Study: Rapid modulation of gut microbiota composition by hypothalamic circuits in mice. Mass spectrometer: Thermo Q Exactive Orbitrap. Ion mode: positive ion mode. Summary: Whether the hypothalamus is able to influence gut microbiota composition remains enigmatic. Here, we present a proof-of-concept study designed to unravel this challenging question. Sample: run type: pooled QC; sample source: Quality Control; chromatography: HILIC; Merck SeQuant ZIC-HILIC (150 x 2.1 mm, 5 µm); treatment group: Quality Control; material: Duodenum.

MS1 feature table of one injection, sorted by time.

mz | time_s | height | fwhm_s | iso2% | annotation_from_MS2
81.045 | 905 | 1.6e7 | 16 | - |
74.096 | 905 | 1.8e6 | 42 | - |
144.982 | 905 | 1.6e6 | 77 | - |
81.045 | 911 | 1.2e7 | 22 | - |
83.060 | 918 | 5.0e7 | 32 | - |
151.061 | 918 | 4.1e6 | 58 | - | C6H7N4O+
90.055 | 918 | 3.9e6 | 13 | - |
137.046 | 918 | 2.2e6 | 318 | - | Hypoxanthine, C5H4N4O [M+H]+
64.016 | 918 | 2.1e6 | 26 | - |
74.096 | 918 | 1.7e6 | 26 | - |
136.062 | 918 | 1.3e6 | 251 | - | C5H6N5+
90.055 | 927 | 4.7e6 | 13 | - |
64.016 | 931 | 2.5e6 | 16 | - |
83.060 | 947 | 4.5e7 | 39 | - |
64.016 | 947 | 2.5e6 | 19 | - |
105.042 | 947 | 2.4e6 | 90 | - | C4H6N2Na+
132.102 | 956 | 4.4e6 | 35 | - | C6H14NO2+
90.055 | 956 | 4.3e6 | 87 | - |
116.071 | 956 | 2.1e6 | 54 | - |
122.084 | 956 | 1.7e6 | 26 | - |
90.091 | 963 | 3.9e6 | 58 | - |
151.061 | 963 | 3.6e6 | 87 | - | C6H7N4O+
74.096 | 963 | 1.6e6 | 35 | - |
156.077 | 969 | 1.6e7 | 16 | - | histidine, C6H9N3O2 [M+H]+
165.088 | 973 | 2.7e7 | 16 | - |
118.079 | 973 | 2.2e6 | 16 | - |
187.070 | 973 | 1.4e6 | 19 | - |
64.016 | 976 | 2.6e6 | 38 | - |
84.064 | 976 | 2.5e6 | 54 | - |
132.102 | 982 | 4.0e6 | 116 | - | C6H14NO2+
118.066 | 982 | 1.5e6 | 13 | - |
81.045 | 989 | 1.5e7 | 38 | - |
83.060 | 992 | 5.0e7 | 38 | - |
185.127 | 992 | 2.6e7 | 13 | - |
175.119 | 992 | 2.0e7 | 13 | - | Arginine, C6H14N4O2 [M+H]+
90.091 | 1008 | 3.4e6 | 51 | - | C4H12NO+
83.060 | 1011 | 4.5e7 | 16 | - |
81.045 | 1011 | 1.4e7 | 22 | - |
64.016 | 1011 | 2.6e6 | 26 | - |
74.096 | 1011 | 1.9e6 | 54 | - |
116.071 | 1011 | 1.6e6 | 22 | - |
155.127 | 1017 | 1.8e7 | 13 | - |
147.113 | 1017 | 1.2e7 | 13 | - |
130.086 | 1017 | 2.4e6 | 19 | - | C6H12NO2+
137.103 | 1017 | 2.3e6 | 13 | - |
90.055 | 1033 | 2.9e6 | 19 | - |
74.096 | 1040 | 1.9e6 | 26 | - |
116.071 | 1043 | 1.3e6 | 65 | - |
151.061 | 1046 | 2.4e6 | 61 | - | C6H7N4O+
83.060 | 1053 | 4.0e7 | 23 | - |
81.045 | 1053 | 1.3e7 | 39 | 1 | C4H5N2+
81.045 | 1069 | 1.3e7 | 13 | - |
83.060 | 1085 | 4.3e7 | 45 | - |
90.091 | 1085 | 3.6e6 | 13 | - |
64.016 | 1085 | 2.5e6 | 84 | - |
105.042 | 1085 | 2.5e6 | 97 | - | C4H6N2Na+
74.096 | 1098 | 1.8e6 | 16 | - |
151.061 | 1111 | 2.7e6 | 106 | - | C6H7N4O+
83.060 | 1117 | 4.1e7 | 39 | - |
81.045 | 1121 | 1.2e7 | 32 | - |
95.060 | 1121 | 4.3e6 | 55 | - | C5H7N2+
64.016 | 1121 | 2.3e6 | 55 | - |
132.102 | 1127 | 8.4e6 | 13 | - | C6H14NO2+
116.071 | 1127 | 3.3e6 | 13 | - |
74.096 | 1127 | 2.0e6 | 52 | - |
104.071 | 1127 | 1.3e6 | 136 | - |
76.039 | 1127 | 1.2e6 | 16 | - |
105.042 | 1130 | 2.3e6 | 23 | - | C4H6N2Na+
84.064 | 1140 | 2.0e6 | 23 | - |
81.045 | 1146 | 9.4e6 | 13 | - |
116.071 | 1150 | 2.3e6 | 13 | - |
122.084 | 1150 | 2.1e6 | 13 | - |
139.119 | 1150 | 1.8e6 | 13 | - |
105.042 | 1153 | 2.1e6 | 23 | - | C4H6N2Na+
84.064 | 1156 | 1.6e6 | 16 | - |
90.055 | 1172 | 2.2e6 | 45 | - |
90.091 | 1175 | 3.5e6 | 26 | - |
81.045 | 1179 | 1.2e7 | 35 | - |
74.096 | 1179 | 2.2e6 | 48 | - |
84.064 | 1179 | 2.0e6 | 51 | - |
95.060 | 1195 | 3.7e6 | 16 | - | C5H7N2+
83.060 | 1201 | 4.2e7 | 45 | - |
95.060 | 1201 | 4.2e6 | 19 | - | C5H7N2+
90.091 | 1201 | 3.3e6 | 13 | - |
64.016 | 1201 | 2.4e6 | 61 | - |
112.087 | 1201 | 2.3e6 | 16 | - |
74.096 | 1201 | 2.2e6 | 29 | - |
132.102 | 1201 | 2.0e6 | 19 | - |
90.055 | 1201 | 1.6e6 | 19 | - |
151.061 | 1208 | 1.9e6 | 19 | - |
90.091 | 1217 | 3.4e6 | 22 | - |
151.061 | 1220 | 2.5e6 | 13 | - |
114.066 | 1224 | 1.6e7 | 103 | - |
81.045 | 1224 | 1.2e7 | 26 | - | C4H5N2+
95.060 | 1224 | 4.2e6 | 26 | - | C5H7N2+
64.016 | 1224 | 2.6e6 | 13 | - |
105.042 | 1224 | 2.6e6 | 35 | - | C4H6N2Na+
116.071 | 1224 | 1.3e6 | 61 | - |
167.013 | 1233 | 3.3e6 | 42 | - |
64.016 | 1233 | 2.5e6 | 16 | - |
83.060 | 1236 | 4.1e7 | 77 | - |
64.016 | 1253 | 2.2e6 | 26 | - |
84.064 | 1259 | 1.9e6 | 32 | - |
74.096 | 1262 | 2.2e6 | 67 | - |
95.060 | 1272 | 3.9e6 | 35 | - | C5H7N2+
105.042 | 1272 | 2.4e6 | 67 | - | C4H6N2Na+
64.016 | 1272 | 2.3e6 | 64 | - |
83.060 | 1291 | 4.0e7 | 35 | - |
81.045 | 1297 | 1.0e7 | 19 | - |
74.096 | 1307 | 2.3e6 | 29 | - |
90.055 | 1320 | 4.9e6 | 13 | - |
132.102 | 1320 | 4.1e6 | 132 | - | C6H14NO2+
105.042 | 1320 | 2.4e6 | 65 | - | C4H6N2Na+
84.064 | 1320 | 2.1e6 | 45 | - |
116.071 | 1320 | 1.4e6 | 52 | - |
81.045 | 1326 | 1.2e7 | 48 | - |
95.060 | 1326 | 4.3e6 | 48 | - | C5H7N2+
74.096 | 1326 | 2.0e6 | 23 | - |
151.061 | 1336 | 2.2e6 | 122 | - | C6H7N4O+
74.096 | 1343 | 1.8e6 | 13 | - |
84.064 | 1349 | 2.2e6 | 55 | - |
81.045 | 1359 | 1.2e7 | 39 | - |
95.060 | 1359 | 4.2e6 | 23 | - | C5H7N2+
132.102 | 1365 | 3.4e6 | 93 | - | C6H14NO2+
105.042 | 1372 | 2.4e6 | 16 | - | C4H6N2Na+
83.060 | 1375 | 4.3e7 | 13 | - |
95.060 | 1375 | 4.3e6 | 16 | - | C5H7N2+
64.016 | 1375 | 2.5e6 | 36 | - |
95.060 | 1382 | 3.8e6 | 19 | - | C5H7N2+
81.045 | 1385 | 1.1e7 | 19 | 1 |
83.060 | 1388 | 4.2e7 | 54 | - |
105.042 | 1388 | 2.5e6 | 112 | - | C4H6N2Na+
64.016 | 1391 | 2.1e6 | 54 | - |
95.060 | 1404 | 3.9e6 | 35 | - | C5H7N2+
81.045 | 1407 | 8.7e6 | 19 | - |
81.045 | 1436 | 1.1e7 | 61 | - | C4H5N2+
74.096 | 1439 | 2.0e6 | 22 | - |
64.016 | 1442 | 2.1e6 | 16 | - |
83.060 | 1446 | 3.9e7 | 16 | - |
114.066 | 1449 | 1.4e7 | 174 | - |
83.060 | 1471 | 3.8e7 | 13 | - |
81.045 | 1471 | 1.1e7 | 16 | - | C4H5N2+
90.091 | 1471 | 2.6e6 | 16 | - |
114.066 | 1474 | 1.8e7 | 112 | - |
151.061 | 1474 | 2.2e6 | 128 | - | C6H7N4O+
90.055 | 1474 | 1.6e6 | 19 | - |
104.071 | 1474 | 1.2e6 | 38 | - |
90.091 | 1478 | 3.7e6 | 51 | - |
74.096 | 1481 | 1.9e6 | 19 | - |
84.064 | 1484 | 2.1e6 | 19 | - |
81.045 | 1491 | 1.4e7 | 26 | 1 | C4H5N2+
95.060 | 1491 | 5.2e6 | 13 | - | C5H7N2+
64.016 | 1497 | 2.6e6 | 80 | - |
83.060 | 1507 | 5.0e7 | 42 | - |
90.055 | 1513 | 1.5e6 | 29 | - |
74.096 | 1516 | 1.7e6 | 16 | - |
81.045 | 1523 | 1.4e7 | 38 | - |
81.045 | 1532 | 1.4e7 | 19 | - |
90.055 | 1535 | 1.4e6 | 22 | - |
83.060 | 1539 | 4.4e7 | 29 | - |
151.061 | 1539 | 2.0e6 | 135 | - | C6H7N4O+
100.076 | 1542 | 2.6e6 | 672 | - | C5H10NO+
182.985 | 1542 | 1.8e6 | 212 | - |
105.042 | 1551 | 2.1e6 | 19 | - | C4H6N2Na+
90.055 | 1555 | 1.4e6 | 26 | - |
90.091 | 1561 | 3.6e6 | 48 | - |
81.045 | 1571 | 1.6e7 | 16 | - | C4H5N2+
95.060 | 1571 | 6.6e6 | 87 | - | C5H7N2+
144.982 | 1571 | 2.0e6 | 634 | - |
90.055 | 1577 | 2.9e6 | 19 | - |
132.102 | 1577 | 2.1e6 | 100 | - | C6H14NO2+
81.045 | 1580 | 1.6e7 | 48 | - | C4H5N2+
84.064 | 1580 | 2.7e6 | 58 | - |
81.045 | 1587 | 1.5e7 | 13 | 1 |
105.042 | 1587 | 2.5e6 | 16 | - |
90.055 | 1597 | 1.5e6 | 77 | - |
83.060 | 1603 | 6.4e7 | 26 | - |
105.042 | 1606 | 2.6e6 | 26 | - |
64.016 | 1606 | 2.5e6 | 99 | - |
90.091 | 1609 | 3.4e6 | 42 | - |
114.066 | 1619 | 8.4e6 | 118 | - |
105.042 | 1619 | 2.2e6 | 13 | - |
132.102 | 1619 | 1.8e6 | 35 | - | C6H14NO2+
83.060 | 1629 | 6.1e7 | 35 | - |
81.045 | 1629 | 1.8e7 | 48 | 1 | C4H5N2+
105.042 | 1629 | 2.1e6 | 19 | - |
151.061 | 1632 | 1.6e6 | 19 | - | C6H7N4O+
107.967 | 1635 | 1.7e6 | 202 | - |
83.060 | 1654 | 7.2e7 | 26 | - |
81.045 | 1654 | 1.8e7 | 32 | - | C4H5N2+
95.060 | 1654 | 7.9e6 | 93 | - | C5H7N2+
107.967 | 1654 | 1.5e6 | 26 | - |
84.064 | 1664 | 3.5e6 | 86 | - |
90.055 | 1667 | 1.8e6 | 70 | - |
151.061 | 1667 | 1.6e6 | 29 | - | C6H7N4O+
81.045 | 1673 | 1.9e7 | 32 | - | C4H5N2+
84.064 | 1673 | 2.8e6 | 22 | - |
107.967 | 1673 | 1.4e6 | 38 | - |
83.060 | 1699 | 9.7e7 | 26 | - |
95.060 | 1699 | 8.0e6 | 54 | - | C5H7N2+
132.102 | 1699 | 2.2e6 | 89 | - | C6H14NO2+
151.061 | 1699 | 1.7e6 | 183 | - | C6H7N4O+
105.042 | 1699 | 1.5e6 | 16 | - | C4H6N2Na+
84.081 | 1702 | 2.5e6 | 13 | - | C5H10N+
81.045 | 1708 | 1.8e7 | 29 | - | C4H5N2+
105.042 | 1715 | 1.4e6 | 22 | - | C4H6N2Na+
114.066 | 1718 | 7.1e6 | 25 | - | C4H8N3O+
83.060 | 1721 | 1.0e8 | 22 | - |
84.081 | 1721 | 3.0e6 | 22 | - |
83.060 | 1731 | 1.2e8 | 35 | - |
90.055 | 1740 | 1.5e6 | 22 | - |
81.045 | 1743 | 1.7e7 | 64 | - | C4H5N2+
95.060 | 1743 | 7.8e6 | 25 | - | C5H7N2+
84.064 | 1747 | 5.8e6 | 29 | - |
114.066 | 1756 | 7.3e6 | 35 | - |
84.081 | 1756 | 3.9e6 | 35 | - |
130.086 | 1756 | 2.1e6 | 108 | - | C6H12NO2+
116.071 | 1756 | 1.3e6 | 60 | - | C5H10NO2+
83.060 | 1769 | 1.1e8 | 64 | - |
95.060 | 1772 | 7.6e6 | 29 | - | C5H7N2+
114.066 | 1772 | 6.7e6 | 91 | - | C4H8N3O+
116.071 | 1775 | 1.3e6 | 32 | - | C5H10NO2+
81.045 | 1779 | 1.6e7 | 16 | 2 |
84.064 | 1791 | 3.2e6 | 39 | - |
81.045 | 1795 | 1.6e7 | 32 | - | C4H5N2+
130.086 | 1795 | 2.2e6 | 35 | - | C6H12NO2+
90.055 | 1795 | 1.9e6 | 55 | - |
95.060 | 1808 | 7.7e6 | 45 | - | C5H7N2+
130.086 | 1814 | 2.3e6 | 23 | - | C6H12NO2+
116.071 | 1821 | 1.4e6 | 29 | - | C5H10NO2+
83.060 | 1827 | 5.8e7 | 29 | - |
81.045 | 1830 | 1.6e7 | 39 | - | C4H5N2+
90.055 | 1830 | 2.0e6 | 45 | - |
132.102 | 1834 | 2.6e6 | 97 | - | C6H14NO2+
130.086 | 1834 | 2.4e6 | 16 | - | C6H12NO2+
116.071 | 1834 | 1.4e6 | 26 | - | C5H10NO2+
130.086 | 1847 | 2.5e6 | 36 | - | C6H12NO2+
90.091 | 1850 | 2.4e6 | 13 | - |
84.081 | 1850 | 1.5e6 | 52 | - | C5H10N+
116.071 | 1863 | 1.4e6 | 16 | - | C5H10NO2+
81.045 | 1866 | 1.6e7 | 39 | - | C4H5N2+
114.066 | 1866 | 5.9e6 | 19 | - |
132.102 | 1866 | 2.6e6 | 23 | - |
144.982 | 1866 | 2.1e6 | 225 | - |
151.061 | 1866 | 1.4e6 | 23 | - | C6H7N4O+
84.081 | 1866 | 1.4e6 | 23 | - | C5H10N+
84.064 | 1879 | 2.5e6 | 19 | - |
114.066 | 1882 | 5.8e6 | 26 | - | C4H8N3O+
130.086 | 1882 | 2.5e6 | 16 | - | C6H12NO2+
84.064 | 1886 | 2.6e6 | 10 | - |
90.091 | 1886 | 2.4e6 | 42 | - |
90.055 | 1886 | 2.0e6 | 23 | - |
81.045 | 1902 | 1.2e7 | 13 | - |
84.064 | 1905 | 2.8e6 | 16 | - |
81.045 | 1908 | 1.5e7 | 29 | - |
132.102 | 1908 | 2.8e6 | 36 | - | C6H14NO2+
116.071 | 1908 | 1.5e6 | 46 | - | C5H10NO2+
151.061 | 1908 | 1.4e6 | 36 | - | C6H7N4O+
114.066 | 1912 | 6.1e6 | 36 | - | C4H8N3O+
83.060 | 1915 | 5.7e7 | 55 | - |
90.055 | 1915 | 2.2e6 | 36 | - |
84.064 | 1931 | 2.8e6 | 49 | - |
81.045 | 1944 | 1.5e7 | 36 | - | C4H5N2+
114.066 | 1954 | 5.9e6 | 29 | - | C4H8N3O+
84.064 | 1954 | 2.8e6 | 29 | - |
90.091 | 1957 | 2.5e6 | 32 | - |
84.081 | 1957 | 1.4e6 | 32 | - |
81.045 | 1967 | 1.2e7 | 16 | - |
83.060 | 1970 | 4.2e7 | 13 | - |
90.055 | 1973 | 2.1e6 | 13 | - |
